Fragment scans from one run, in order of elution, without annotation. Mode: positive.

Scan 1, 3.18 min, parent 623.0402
strong (>30%): 477.989 540.006 558.016 623.033
medium (5-30%): 269.938 289.943 290.926 331.952 351.961 393.970 413.976 415.971 455.988 457.983 475.993 541.010
weak (<5%): 353.954 478.987

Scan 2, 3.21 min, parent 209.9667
strong (>30%): 130.961 166.944 184.954 202.962
medium (5-30%): 130.927 132.941 146.959 148.934 158.928 164.964 165.925 167.944 168.922 174.912 176.929 182.980 194.940 203.941

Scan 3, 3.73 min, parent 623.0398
strong (>30%): 477.988 540.006 558.015 623.033
medium (5-30%): 269.936 289.941 331.952 351.960 393.970 413.977 415.972 455.987 457.987 475.994 541.008
weak (<5%): 290.926 353.955 395.965

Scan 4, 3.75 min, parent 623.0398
strong (>30%): 477.990 540.006 558.017 623.032
medium (5-30%): 289.942 291.939 331.952 351.962 393.970 413.978 415.974 455.987 457.983 475.994 541.011
weak (<5%): 269.937 287.947 311.946

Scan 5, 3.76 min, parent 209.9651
strong (>30%): 132.941 166.944 180.921 184.955
medium (5-30%): 100.930 116.908 130.922 130.955 148.936 148.980 149.966 158.932 164.965 185.921 186.936 194.944 203.941 204.943

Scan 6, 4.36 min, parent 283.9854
strong (>30%): 204.944 240.966 242.942 252.929
medium (5-30%): 192.962 206.921 207.919 222.952 224.938 235.909 236.926 238.933 244.950 250.946 258.974 259.945 262.921 266.908

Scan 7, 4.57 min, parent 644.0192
strong (>30%): 155.028 325.034 422.707 425.785 439.747 445.278 464.309 516.293 543.757 555.808 582.025 602.027 615.597 637.432

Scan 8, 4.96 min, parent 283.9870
strong (>30%): 204.943 240.964 242.945 252.927 258.974
medium (5-30%): 192.966 205.942 206.923 222.956 224.934 234.913 236.926 238.924 241.965 250.944 253.931 260.958 261.946

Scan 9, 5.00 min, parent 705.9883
strong (>30%): 644.016
medium (5-30%): 456.291 602.025 603.036 622.022 645.014
weak (<5%): 313.093 416.980 418.921 497.783 518.018 557.823 604.474 646.008 659.961 681.496

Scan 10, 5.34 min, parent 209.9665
strong (>30%): 130.922 148.935 158.930 164.964 166.945 184.955
medium (5-30%): 100.914 128.962 132.899 132.939 148.975 168.921 180.926 182.981 186.939 192.959 202.970 204.943

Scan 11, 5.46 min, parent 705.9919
strong (>30%): 644.009
medium (5-30%): 277.875 603.019 622.020 641.532 643.919 645.022
weak (<5%): 457.295 472.863 482.759 497.418 499.685 533.814 572.238 602.021 618.790 646.010 685.989

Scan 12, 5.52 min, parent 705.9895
strong (>30%): 644.008 705.986
medium (5-30%): 205.210 602.023 622.022 645.016
weak (<5%): 314.922 357.006 494.254 550.732 703.952

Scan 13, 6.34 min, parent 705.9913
strong (>30%): 644.014 705.989
medium (5-30%): 562.863 602.023 622.037 645.034
weak (<5%): 224.058 520.794 550.651 599.189 614.011 623.033 646.012

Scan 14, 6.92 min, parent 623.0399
strong (>30%): 477.988 540.006 558.016 623.032
medium (5-30%): 289.941 331.952 351.958 373.967 393.970 413.976 415.972 455.988 457.984 475.993 541.010
weak (<5%): 269.936 290.924 311.948

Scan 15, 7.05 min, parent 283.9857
strong (>30%): 240.965 252.927
medium (5-30%): 130.929 192.960 204.945 206.921 208.935 222.954 223.961 224.937 234.916 242.943 250.947 253.933 258.975 263.905 266.912 270.940

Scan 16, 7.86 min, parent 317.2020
strong (>30%): 203.122 272.140 295.171 317.200
medium (5-30%): 99.066 112.075 175.111 189.123 202.113 212.127 226.152 240.960 242.112 245.125 258.976 265.129 273.136 312.180

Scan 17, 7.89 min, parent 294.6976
strong (>30%): 171.011 222.954 240.962 252.124 258.973 272.166
medium (5-30%): 101.060 153.003 155.096 166.945 167.113 172.011 204.938 224.929 242.941 249.161 256.977 260.956

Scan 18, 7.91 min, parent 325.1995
strong (>30%): 203.123 226.154 242.109 248.166 252.925 272.143 295.171 323.198
medium (5-30%): 183.913 217.154 219.108 223.143 238.969 240.964 250.948 268.955 301.063 312.192

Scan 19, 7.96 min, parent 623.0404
strong (>30%): 477.990 540.006 623.032
medium (5-30%): 289.942 331.954 333.949 351.959 373.964 393.970 413.976 415.972 455.987 457.984 475.995 541.009 558.018
weak (<5%): 269.937 291.938

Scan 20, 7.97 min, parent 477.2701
strong (>30%): 432.205
medium (5-30%): 157.098 194.115 202.118 248.163 265.201 276.162 280.152 293.185 294.171 295.167 338.240 339.240 386.203 414.197 418.191 431.225 433.203

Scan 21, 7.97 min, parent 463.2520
strong (>30%): 418.189 419.191 463.248
medium (5-30%): 177.090 195.103 262.148 280.153 298.168 318.706 372.183 388.071 397.261 400.176 417.411 420.187 445.234 461.243
weak (<5%): 168.007

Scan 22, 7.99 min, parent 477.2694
strong (>30%): 294.170 432.205 477.264
medium (5-30%): 191.110 209.113 229.153 266.170 276.164 418.186 430.197 433.211 434.204
weak (<5%): 163.109 280.144 293.183 312.182 414.199 431.213

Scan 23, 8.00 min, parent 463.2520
strong (>30%): 418.188 463.249
medium (5-30%): 280.156 281.154 298.173 400.180 419.192 420.184
weak (<5%): 112.076 177.085 195.100 222.108 252.119 252.160 376.139 401.170 417.177

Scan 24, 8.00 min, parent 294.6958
strong (>30%): 112.074 157.133 203.147 272.166 294.695
medium (5-30%): 96.997 129.100 137.071 182.130 189.151 204.939 212.148 212.174 240.968 249.152 266.224 273.164 281.199

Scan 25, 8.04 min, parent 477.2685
strong (>30%): 432.204 477.262
medium (5-30%): 276.158 294.169 386.200 414.193 418.186 430.188 433.207 434.206
weak (<5%): 248.164 266.174 295.171 312.182 339.226 415.194 475.237

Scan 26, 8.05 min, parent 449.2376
strong (>30%): 222.147 387.194 388.178
medium (5-30%): 183.099 223.152 389.182 449.233
weak (<5%): 112.075 137.092 164.107 249.163 268.156 390.164 406.197

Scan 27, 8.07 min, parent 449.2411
strong (>30%): 387.195 388.183
medium (5-30%): 164.105 193.130 222.148 249.159 268.162 389.186 390.177 449.243
weak (<5%): 112.074 137.069 192.096 221.169 223.153 250.164 267.164 387.147

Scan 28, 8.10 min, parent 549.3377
strong (>30%): 165.094 183.100 197.119 345.135 504.268 531.310 549.330
medium (5-30%): 103.123 125.106 137.094 138.098 215.126 225.112 243.122 346.140 361.271 387.203 532.319

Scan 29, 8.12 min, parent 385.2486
strong (>30%): 215.138
medium (5-30%): 112.077 127.088 155.082 164.121 169.135 178.082 189.939 216.138 241.026 249.155 272.160 273.161 323.193 336.948 338.928 352.976 353.989

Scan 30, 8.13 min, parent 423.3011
strong (>30%): 294.167 378.238 396.281 423.296
medium (5-30%): 112.074 157.134 186.118 208.092 238.154 293.183 295.176 302.913 350.946 351.232 352.226 368.958 379.238 380.151

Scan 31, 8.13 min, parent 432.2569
strong (>30%): 137.070 182.128 432.256
medium (5-30%): 183.131 201.122 221.165 222.151 229.050 249.155 265.160 266.215 268.155 294.222 352.971 386.163 387.194 388.173 390.239

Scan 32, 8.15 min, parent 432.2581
strong (>30%): 137.071 182.129
medium (5-30%): 125.071 138.072 183.133 221.164 229.047 238.991 248.126 249.159 250.159 254.966 266.223 294.217 386.163 387.160 387.193 388.182

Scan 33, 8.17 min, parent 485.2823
strong (>30%): 440.219 485.277
medium (5-30%): 96.993 99.065 112.107 144.123 176.114 202.119 211.067 238.991 277.025 302.182 333.091 363.883 382.182 386.951 427.222 441.222

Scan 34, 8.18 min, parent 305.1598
strong (>30%): 234.918 252.926 305.157
medium (5-30%): 113.058 143.008 178.911 186.936 201.922 204.941 205.939 222.948 230.962 236.951 240.961 247.970 250.949 258.970 268.955

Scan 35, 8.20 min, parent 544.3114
strong (>30%): 499.248 544.304
medium (5-30%): 99.067 112.076 152.108 157.129 361.216 500.252 501.239
weak (<5%): 153.113 153.144 159.116 219.149 238.986 362.877 483.218 486.213 488.395

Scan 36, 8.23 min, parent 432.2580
strong (>30%): 137.070 182.128 249.159 432.253
medium (5-30%): 109.039 125.069 138.075 183.131 221.165 229.048 250.161 294.219 387.195
weak (<5%): 193.138 220.980 267.166 312.229 388.182

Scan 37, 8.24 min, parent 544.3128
strong (>30%): 499.250 500.260
medium (5-30%): 110.063 157.129 215.051 238.983 248.918 307.815 313.950 357.673 361.211 380.183 403.117 442.976 481.728 500.203 501.250 542.301

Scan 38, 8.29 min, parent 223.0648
strong (>30%): 147.013 165.021 207.032 209.012
medium (5-30%): 98.083 116.933 119.080 133.102 149.045 160.910 186.033 191.000 192.008 200.902 204.176 206.161 208.038 210.015

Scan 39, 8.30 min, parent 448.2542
strong (>30%): 137.070 387.195
medium (5-30%): 109.038 125.069 192.949 202.962 220.981 221.168 233.061 249.162 250.162 260.107 311.900 335.208 388.190 389.191
weak (<5%): 260.083 330.821

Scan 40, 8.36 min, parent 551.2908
strong (>30%): 506.224 551.283
medium (5-30%): 138.091 183.106 183.145 266.171 293.104 294.166 295.172 312.178 326.207 352.977 460.208 488.211 504.201 505.264 507.228 508.233

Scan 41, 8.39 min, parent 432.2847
strong (>30%): 133.085 137.069 177.113 182.128 229.049 249.159
medium (5-30%): 125.071 131.065 138.073 202.965 221.158 239.152 283.172 309.195 352.985 365.037 387.188 415.251

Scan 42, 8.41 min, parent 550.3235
strong (>30%): 550.318
medium (5-30%): 165.092 170.084 183.099 197.115 215.139 225.112 293.100 304.079 325.122 345.132 352.982 367.218 370.987 386.017 481.257 505.253 506.263

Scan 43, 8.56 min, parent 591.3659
strong (>30%): 133.085 368.958
medium (5-30%): 131.069 134.092 175.100 177.117 221.137 229.053 265.162 293.022 298.889 348.959 350.949 366.963 378.420 383.986 411.016 535.415

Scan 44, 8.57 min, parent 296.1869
strong (>30%): 249.160 281.051 294.218
medium (5-30%): 125.065 167.051 207.029 221.162 222.164 241.023 245.072 250.164 251.004 258.929 265.013 274.985 276.929 277.034 283.033

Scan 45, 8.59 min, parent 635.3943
strong (>30%): 133.087
medium (5-30%): 117.090 134.089 175.095 177.110 185.009 238.072 245.154 311.014 372.030 372.203 374.446 375.122 479.945 497.008 501.779 504.952 635.399

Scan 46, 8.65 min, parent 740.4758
strong (>30%): 133.086 177.111 723.430
medium (5-30%): 131.068 134.087 135.089 175.095 178.118 219.123 221.138 265.163 309.188 353.225 397.239 724.446 725.442
weak (<5%): 222.134 283.176

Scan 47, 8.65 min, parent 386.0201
strong (>30%): 336.945 338.930 352.979 353.983 354.961 356.938
medium (5-30%): 204.938 222.950 240.962 285.002 337.955 339.927 340.922 343.885 356.876 370.993 378.905 384.214

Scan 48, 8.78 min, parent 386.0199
strong (>30%): 240.961 336.951 338.929 352.978 370.991
medium (5-30%): 204.943 238.984 266.996 294.069 324.876 337.950 339.927 342.888 353.981 354.971 356.878 356.939 378.904

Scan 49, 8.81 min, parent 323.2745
strong (>30%): 300.742 301.245
medium (5-30%): 112.077 139.071 151.103 167.071 233.167 263.202 269.210 269.711 278.210 278.716 279.174 280.990 291.733 301.745 302.248 323.274

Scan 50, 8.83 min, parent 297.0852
strong (>30%): 225.043 266.995 281.052 283.031
medium (5-30%): 121.063 149.041 165.019 169.033 171.015 207.032 221.029 240.971 241.027 265.023 273.952 282.052 282.312 284.028

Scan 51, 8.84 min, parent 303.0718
strong (>30%): 204.943 222.949 240.964 258.973 263.976
medium (5-30%): 155.070 205.943 223.958 224.959 234.938 236.930 238.983 241.962 242.962 245.971 246.954 264.981 285.011

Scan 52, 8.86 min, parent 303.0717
strong (>30%): 204.941 222.956 236.931 240.964 258.974 263.980
medium (5-30%): 95.083 205.939 206.936 237.930 238.987 242.961 245.970 246.968 250.922 254.942 268.974 285.011

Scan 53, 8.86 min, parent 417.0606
strong (>30%): 205.001 223.011 241.024
medium (5-30%): 163.113 188.972 204.945 206.003 206.985 224.986 238.953 242.021 243.008 251.008 259.037 269.018 277.133 289.178 371.048

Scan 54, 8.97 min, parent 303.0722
strong (>30%): 204.942 222.952 236.933 240.963 258.976
medium (5-30%): 223.012 241.963 242.964 243.000 245.969 248.963 254.951 262.909 262.929 263.986 267.002 268.974 281.987

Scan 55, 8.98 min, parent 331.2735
strong (>30%): 149.045 167.055
medium (5-30%): 133.013 150.045 168.055 169.035 207.036 223.063 225.043 281.050 299.060 300.743
weak (<5%): 151.026

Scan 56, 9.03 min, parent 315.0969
strong (>30%): 225.042
medium (5-30%): 95.049 107.050 113.058 119.085 131.972 145.104 151.110 158.024 190.988 207.033 223.018 223.064 226.047 227.033 283.046 284.996 299.063

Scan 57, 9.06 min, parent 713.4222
strong (>30%): 713.412
medium (5-30%): 193.081 226.156 250.162 278.140 289.180 314.184 331.193 332.194 346.155 367.127 379.023 384.929 409.991 550.681 586.031 695.402 696.396

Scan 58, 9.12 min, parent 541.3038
strong (>30%): 541.298
medium (5-30%): 121.039 197.112 221.025 225.133 245.064 256.013 265.179 285.016 292.962 294.986 299.136 301.043 309.153 323.243 337.043 406.894 433.767

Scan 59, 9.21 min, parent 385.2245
strong (>30%): 385.221
medium (5-30%): 137.052 158.969 166.090 247.136 252.008 253.954 254.185 277.138 297.128 303.868 338.933 340.308 348.179 352.973 359.014 366.378 371.898

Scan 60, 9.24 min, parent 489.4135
strong (>30%): 444.350 489.407
medium (5-30%): 445.352
weak (<5%): 263.155 427.346 446.339

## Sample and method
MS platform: maXis
Run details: run type: standard; material: viscosin
Project: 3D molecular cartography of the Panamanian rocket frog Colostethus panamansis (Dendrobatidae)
